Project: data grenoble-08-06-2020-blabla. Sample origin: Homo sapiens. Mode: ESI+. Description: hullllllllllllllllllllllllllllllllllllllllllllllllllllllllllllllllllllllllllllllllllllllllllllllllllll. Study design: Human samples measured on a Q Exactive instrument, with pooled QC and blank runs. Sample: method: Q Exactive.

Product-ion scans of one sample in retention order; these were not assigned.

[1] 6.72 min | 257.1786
mz        abundance
221.157   100.0
161.135   80.3
121.103   57.3
197.156   45.9
93.038    45.3
93.072    30.2
81.072    27.8
95.087    26.1
185.135   25.6
239.167   25.1
97.067    24.5
145.103   23.3
119.087   20.1
105.072   18.9
67.056    18.5
79.056    18.3
75.028    17.9
133.103   17.5
203.146   14.9
179.145   14.5
175.150   12.7
107.088   12.2
135.118   11.6
125.098   10.9
109.103   10.8
239.187   10.5
91.056    9.7
111.082   8.8
139.077   8.7
55.056    8.3
85.066    8.1
95.051    7.3
159.118   7.0
117.072   6.6
143.088   6.5
109.066   6.3

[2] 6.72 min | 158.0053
mz        abundance
125.005   100.0
97.010    44.4
106.994   25.7
148.021   14.4
78.999    11.3
130.010   4.5
120.026   4.1
158.005   2.5
112.114   2.3
55.936    2.2

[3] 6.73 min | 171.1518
mz        abundance
148.021   100.0
171.152   83.5
97.009    83.1
89.073    60.5
72.046    50.4
120.026   48.7
130.010   37.3
148.979   31.8
83.087    15.0
78.999    13.0
55.056    10.8
130.968   10.6
125.963   7.8
89.942    6.8
107.952   6.1
60.988    4.0
71.931    3.5
143.041   3.3
102.015   2.9
72.939    2.9
88.955    2.7
69.072    2.7
146.964   2.6
130.052   2.5
128.953   2.5
125.098   2.4
129.954   2.2

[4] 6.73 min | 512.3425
mz        abundance
184.076   100.0
512.342   71.0
86.098    32.6
125.002   21.3
60.082    8.4
104.109   4.1
98.986    2.8

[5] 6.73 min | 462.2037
mz        abundance
209.120   100.0
269.142   40.1
251.131   36.6
153.057   4.2

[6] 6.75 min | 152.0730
mz        abundance
152.073   100.0
110.062   88.2
97.011    37.3
88.006    36.5
111.022   25.8
115.966   6.5
100.016   5.5
79.001    4.8
133.977   4.3
111.046   3.7
134.062   3.5
138.982   3.2
129.023   2.7
106.017   2.6
92.051    2.0
116.974   1.9
120.028   1.9

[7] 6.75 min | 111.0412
mz        abundance
88.006    100.0
97.011    88.7
87.006    34.0
83.062    9.4
99.015    9.0
106.017   7.6
79.001    5.3
100.013   5.2
68.051    4.5
78.000    2.5
82.054    2.3
55.056    2.3
96.011    2.2
83.051    2.1

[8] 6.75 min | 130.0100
mz        abundance
97.009    100.0
84.083    48.7
120.026   33.5
84.046    30.9
78.999    11.5
85.009    4.6
56.051    3.6
70.067    3.3
60.988    3.1
125.005   3.1
85.067    2.5
130.010   2.2

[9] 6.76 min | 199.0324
mz        abundance
125.004   100.0
158.005   42.9
106.994   39.2
176.016   36.0
97.009    23.5
74.098    18.5
78.999    9.7
148.020   9.1
128.953   6.1
146.964   5.0
100.078   4.3
130.010   4.3
158.964   3.7
55.936    3.7
199.032   2.2
153.958   2.2

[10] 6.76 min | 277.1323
mz        abundance
157.052   100.0
133.052   26.0
203.094   13.8
129.020   11.9
105.020   5.4
139.005   4.8
231.935   2.9
213.925   2.8
69.035    2.8
68.999    2.6
115.041   2.4
57.072    2.3
55.936    2.3

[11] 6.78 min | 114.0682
mz        abundance
114.068   100.0
86.073    11.3
68.051    7.2
72.939    3.9
91.003    3.1
104.084   2.7
90.949    1.6
72.046    1.5
69.071    1.2
55.056    0.8
79.056    0.7
70.067    0.6
96.083    0.6

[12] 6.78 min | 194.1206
mz        abundance
194.120   100.0
135.046   65.3
58.067    21.1
107.051   6.6
170.975   6.2
141.972   5.0
82.935    2.1
111.970   2.0
129.981   1.7
149.062   1.7
176.073   1.5
108.963   1.4

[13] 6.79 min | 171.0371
mz        abundance
148.021   100.0
97.010    76.7
89.073    62.3
72.046    53.9
120.026   43.4
130.010   35.1
83.087    15.9
148.979   15.9
78.999    15.7
55.056    8.8
130.969   7.5
171.037   7.1
143.042   4.0
89.942    3.6
107.952   3.2
125.963   3.0
84.046    2.9
125.004   2.6
60.988    2.4
93.038    2.3
128.953   2.2
88.954    2.1
71.931    2.0
102.015   2.0
130.052   2.0
147.965   2.0

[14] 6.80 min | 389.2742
mz        abundance
389.274   100.0
353.253   97.5
371.263   61.1
335.241   37.2
95.087    23.8
317.229   14.7
209.136   14.5
157.103   13.4
197.135   13.3
143.088   12.7
245.156   12.5
81.072    11.4
169.105   11.3
105.072   10.9
183.120   10.9
271.172   10.2
107.088   9.6
225.165   9.1
145.103   8.2
175.115   7.9
93.072    7.5
211.151   7.4
253.164   7.2
67.056    7.0
55.056    6.7
131.088   6.5
109.103   6.4
227.146   6.3
215.144   6.2
123.083   6.2
168.100   6.0
91.056    5.9
133.104   5.6
162.853   5.5
65.907    5.4

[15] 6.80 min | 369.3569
mz        abundance
369.357   100.0
81.072    24.3
147.119   23.3
95.087    18.6
161.135   18.2
109.103   18.1
135.119   16.6
133.103   9.6
67.056    9.5
93.072    9.5
119.087   9.3
105.072   8.6
107.088   8.1
57.072    7.7
69.072    7.5
83.087    7.1
121.103   6.7
91.056    6.6
175.150   6.5
55.056    5.8
149.134   5.7
123.119   5.5
97.103    4.6
71.087    4.5
215.182   4.2
243.215   3.8
79.056    3.8
201.167   3.5
159.119   3.3
109.067   3.2
97.067    3.0
189.167   3.0
259.246   2.7
145.104   2.4
187.150   2.3
163.151   2.3

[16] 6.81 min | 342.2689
mz        abundance
85.030    100.0
342.269   69.4
60.082    10.0
283.194   2.8
144.104   2.3
57.035    2.2
181.161   2.1
163.151   2.1

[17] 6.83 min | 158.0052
mz        abundance
125.005   100.0
97.010    41.6
106.994   24.4
148.021   13.5
78.999    11.1
130.010   4.3
120.025   4.2
112.114   2.9
158.005   2.5
55.936    2.4

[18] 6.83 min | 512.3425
mz        abundance
512.342   100.0
184.076   82.7
104.109   70.2
86.098    37.7
125.002   18.9
60.082    12.3
494.331   2.7
71.075    2.6
98.986    2.3

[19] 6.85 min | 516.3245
mz        abundance
269.230   100.0
287.241   93.8
93.072    64.2
107.087   62.7
81.072    59.2
95.087    50.4
121.103   42.3
109.103   37.5
105.072   36.4
119.087   36.2
67.056    35.2
135.119   29.2
91.056    28.2
159.119   26.8
133.103   26.3
79.056    24.7
145.103   23.1
149.134   21.8
147.119   21.3
69.072    21.0
463.274   20.6
161.135   19.8
123.119   19.2
173.135   18.1
516.323   17.8
131.088   17.7
177.166   17.2
175.150   16.9
213.167   15.5
55.056    14.9
171.119   13.4
305.252   12.7
187.151   12.0
201.167   11.2
157.104   10.4
199.151   9.6

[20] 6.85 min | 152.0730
mz        abundance
152.073   100.0
110.062   84.6
97.011    38.0
88.006    35.8
111.022   25.3
115.966   8.7
133.976   4.9
100.016   4.1
79.000    3.9
111.046   3.5
138.982   3.2
92.051    2.5
87.006    2.0
129.022   2.0
134.062   2.0
106.017   1.8
120.027   1.8

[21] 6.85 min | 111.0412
mz        abundance
88.006    100.0
97.011    85.7
87.006    31.1
99.015    10.6
106.017   8.2
100.013   7.3
83.062    6.5
68.051    5.5
96.011    4.8
79.001    4.6
98.009    3.5
82.054    2.4

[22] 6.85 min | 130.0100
mz        abundance
97.010    100.0
84.083    47.8
84.046    33.2
120.026   31.4
78.999    12.3
60.988    4.6
112.077   3.7
85.009    3.1
70.067    3.1
56.051    3.1
130.010   2.1

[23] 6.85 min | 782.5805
mz        abundance
184.076   100.0
782.580   66.2
86.098    39.6
125.002   27.7
60.082    7.9
71.075    4.6
98.986    3.5

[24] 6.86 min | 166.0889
mz        abundance
120.083   100.0
142.969   26.3
84.961    15.8
166.089   6.5
103.056   5.5
83.931    3.2
131.051   3.2
102.972   3.1
107.051   2.1
119.953   2.0

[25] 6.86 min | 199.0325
mz        abundance
125.005   100.0
158.005   43.9
176.016   39.3
106.994   36.3
97.009    21.0
74.098    20.3
148.021   9.6
78.999    7.0
100.078   5.4
128.953   5.1
146.964   5.0
130.010   4.9
55.936    3.3
158.964   2.6
176.975   2.5
153.958   2.4
120.025   2.2
199.032   2.2
135.947   2.2
83.087    2.0

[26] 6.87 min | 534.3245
mz        abundance
534.325   100.0
104.109   67.2
475.250   25.9
146.984   19.4
86.098    18.1
351.255   9.6
60.082    3.6
71.075    2.8
83.088    2.7
81.072    2.2
55.056    2.0
237.225   1.7
69.072    1.5
95.087    1.4

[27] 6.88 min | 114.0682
mz        abundance
114.068   100.0
86.073    11.7
68.051    8.2
72.939    4.5
104.084   3.4
91.003    2.9
90.949    2.6
86.062    1.7
72.046    1.7
96.083    1.0
69.072    0.9
72.082    0.9
79.056    0.8
58.067    0.8
100.008   0.7
69.035    0.7
55.056    0.7
50.012    0.5

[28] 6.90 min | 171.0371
mz        abundance
148.021   100.0
97.009    82.1
89.073    58.7
72.046    49.6
120.026   43.6
130.010   39.3
148.979   22.9
78.999    16.1
83.087    14.5
171.037   11.6
55.056    10.9
130.968   6.0
125.963   4.8
143.041   4.2
102.015   4.0
107.952   3.7
84.046    3.4
89.942    2.9
60.988    2.8
93.039    2.5
146.963   2.4
129.954   2.2
88.954    2.1

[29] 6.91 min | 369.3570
mz        abundance
369.357   100.0
147.119   21.4
95.087    19.4
81.072    18.9
109.103   18.6
161.135   15.1
135.119   12.8
69.072    10.5
67.056    9.3
105.072   8.9
119.087   7.8
107.088   7.7
83.087    6.8
93.072    6.7
133.103   6.7
55.056    6.4
175.151   6.1
57.071    5.8
121.103   5.8
123.119   5.0
71.087    4.4
97.103    4.3
91.056    4.3
149.135   4.1
243.214   4.1
203.182   3.9
215.182   3.5
111.119   3.3
189.166   3.3
163.151   3.1
201.167   2.6
287.278   2.5
137.134   2.5
159.119   2.3
165.166   1.9
253.244   1.8

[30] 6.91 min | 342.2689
mz        abundance
85.030    100.0
342.269   79.2
60.082    10.7
283.194   3.5
163.150   2.7
144.104   2.7
57.035    2.3

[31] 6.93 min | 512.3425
mz        abundance
512.342   100.0
184.076   78.8
104.109   71.4
86.098    36.8
125.002   18.2
60.082    12.9
71.075    3.2
494.331   3.2

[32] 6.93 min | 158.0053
mz        abundance
125.005   100.0
97.010    40.4
106.994   24.1
148.021   14.6
78.999    10.7
120.026   4.5
130.010   3.8
112.114   2.7
158.005   2.4

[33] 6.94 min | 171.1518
mz        abundance
148.021   100.0
171.152   93.8
97.010    88.7
89.073    58.5
72.046    52.9
120.026   46.6
130.010   39.0
148.979   34.9
78.999    14.7
83.087    14.6
125.963   10.0
130.969   9.9
55.056    8.6
89.942    8.5
107.952   6.5
147.966   4.2
102.015   3.9
88.955    3.8
143.042   3.2
84.046    3.0
146.964   2.8
71.931    2.4
130.052   2.3
125.004   2.2
72.939    2.1

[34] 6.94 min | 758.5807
mz        abundance
184.076   100.0
758.580   67.1
86.098    37.1
125.002   23.6
60.082    7.7
71.075    3.8
104.109   3.1
98.986    2.8

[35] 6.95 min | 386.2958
mz        abundance
386.295   100.0
85.030    96.7
60.083    12.2
95.087    7.6
109.103   4.6
81.072    4.1
145.052   3.8
144.104   3.6
67.056    3.6
69.072    2.6
83.087    2.6
55.056    2.4

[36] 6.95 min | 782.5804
mz        abundance
184.076   100.0
782.580   67.3
86.098    36.3
125.002   23.1
60.082    7.5
71.075    4.1
98.986    2.7
104.109   2.6

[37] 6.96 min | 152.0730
mz        abundance
152.073   100.0
110.062   93.6
88.006    40.9
97.011    36.0
111.022   28.5
115.966   8.8
133.977   5.7
100.016   5.1
79.001    4.1
111.046   3.4
134.062   2.9
116.974   2.6
106.017   2.4
138.982   2.4
129.022   2.4
120.028   2.3
87.006    2.2
92.051    2.1
107.051   2.0

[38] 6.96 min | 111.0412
mz        abundance
88.006    100.0
97.011    86.7
87.006    38.1
99.016    10.4
79.000    5.4
106.017   5.1
83.062    5.1
68.051    4.6
100.014   3.5
96.011    3.2
98.009    2.1

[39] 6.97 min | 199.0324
mz        abundance
125.005   100.0
158.005   47.0
176.016   40.9
106.994   34.4
74.098    21.2
97.010    20.0
148.021   10.9
78.999    8.5
146.964   7.9
128.953   7.4
158.964   6.1
100.078   6.0
130.010   5.4
176.974   3.9
135.947   3.0
55.936    2.7
83.087    2.5
153.958   2.4
199.032   2.0

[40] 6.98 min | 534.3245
mz        abundance
534.325   100.0
479.530   72.4
104.109   59.7
479.864   53.1
475.250   22.0
86.098    18.3
480.198   17.5
85.030    15.2
146.984   14.3
162.078   13.3
127.041   12.0
109.030   9.4
62.062    8.7
86.062    8.7
351.256   8.5
69.035    8.2
479.197   7.2
98.986    7.1
144.068   6.4
57.071    5.7
81.035    5.3
124.018   5.0
509.139   4.7
286.072   4.6
510.149   4.3
142.028   4.1
126.057   4.0
60.082    3.8
96.046    3.6
243.029   3.5
145.052   3.2
225.020   3.1
134.062   3.1
268.062   2.9
480.531   2.8
69.072    2.7
